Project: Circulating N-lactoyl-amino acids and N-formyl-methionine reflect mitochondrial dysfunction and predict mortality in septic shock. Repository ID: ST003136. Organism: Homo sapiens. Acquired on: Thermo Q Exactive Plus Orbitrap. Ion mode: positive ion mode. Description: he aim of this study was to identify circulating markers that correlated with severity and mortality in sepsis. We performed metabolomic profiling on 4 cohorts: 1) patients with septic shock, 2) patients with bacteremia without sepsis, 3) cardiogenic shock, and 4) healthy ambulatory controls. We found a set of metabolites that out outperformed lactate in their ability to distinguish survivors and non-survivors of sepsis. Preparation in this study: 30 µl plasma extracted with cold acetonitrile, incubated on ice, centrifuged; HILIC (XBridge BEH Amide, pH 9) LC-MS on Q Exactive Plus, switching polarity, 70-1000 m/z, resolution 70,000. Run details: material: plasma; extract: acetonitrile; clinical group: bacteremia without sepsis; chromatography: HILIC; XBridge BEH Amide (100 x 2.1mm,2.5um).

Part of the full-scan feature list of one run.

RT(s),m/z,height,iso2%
103,480.308,5.4e6,-
103,342.263,3.1e6,-
103,311.155,1.6e6,-
105,184.060,6.8e6,-
105,478.292,3.5e6,-
109,249.097,1.2e7,2
109,157.049,3.3e6,-
109,363.216,3.1e6,-
109,185.044,2.2e6,-
109,203.091,2.1e6,-
109,203.055,2.0e6,-
109,139.002,1.9e6,-
109,266.123,1.8e6,-
109,345.206,1.7e6,-
110,518.334,2.4e6,-
111,100.076,5.6e6,-
111,230.084,1.8e6,5
112,225.999,1.2e7,9
112,381.367,3.9e6,3
112,271.079,2.8e6,-
112,86.060,1.7e6,-
114,245.070,9.6e6,4
114,181.072,3.2e6,-
115,312.064,1.7e6,5
117,123.055,1.6e6,-
118,175.086,2.0e6,-
120,344.227,1.9e6,3
123,185.128,2.1e7,-
123,118.086,1.8e6,-
123,126.091,1.6e6,-
129,154.069,3.2e6,-
130,220.060,1.5e6,-
132,104.071,2.3e6,-
132,194.104,1.7e6,-
133,524.371,2.9e6,6
135,153.066,6.9e7,-
138,496.339,1.8e7,4
138,520.339,1.2e7,-
138,522.355,1.1e7,-
139,189.105,2.0e6,6
140,136.039,5.2e6,-
141,154.050,2.5e6,-
141,175.048,2.1e6,-
142,151.061,3.5e6,-
144,316.248,2.2e6,2
144,494.324,2.0e6,-
145,230.084,3.0e6,5
145,480.308,1.5e6,-
150,314.232,2.2e6,3
156,360.101,3.7e6,4
156,121.072,2.0e6,-
157,533.325,1.7e6,-
157,307.140,1.6e6,-
158,86.060,1.5e6,-
164,291.236,1.4e7,1
164,432.310,9.7e6,5
164,450.321,7.8e6,5
164,310.085,7.5e6,4
164,414.300,6.9e6,4
164,167.093,5.1e6,-
164,288.217,3.0e6,-
164,310.201,2.7e6,2
164,467.347,1.6e6,-
168,128.082,9.6e6,-
168,146.081,1.9e6,-
172,472.303,3.0e6,5
174,247.108,4.4e6,-
174,190.050,2.0e6,-
181,583.254,2.6e6,7
181,283.103,1.6e6,-
182,151.061,4.6e6,-
183,218.048,7.5e6,4
187,159.028,2.1e6,-
188,180.102,3.5e7,-
188,198.112,7.0e6,-
189,137.046,2.6e7,-
189,286.201,8.6e6,1
190,250.104,5.9e6,-
193,114.106,1.9e6,-
194,114.069,1.1e7,-
194,136.048,6.3e6,-
195,114.060,5.2e6,15
195,249.107,2.8e6,-
195,114.073,2.6e6,-
197,114.066,1.6e9,-
197,227.125,2.6e8,-
197,115.069,7.4e7,-
197,115.063,1.8e7,-
197,228.122,5.7e6,-
200,114.106,2.2e6,-
200,114.025,1.7e6,-
200,200.074,1.5e6,-
203,166.072,1.1e7,-
204,312.130,3.0e6,-
207,247.092,5.6e6,-
207,115.050,5.1e6,3
207,260.185,3.2e6,-
207,554.143,2.6e6,5
209,489.128,5.7e6,4
209,116.107,5.5e6,-
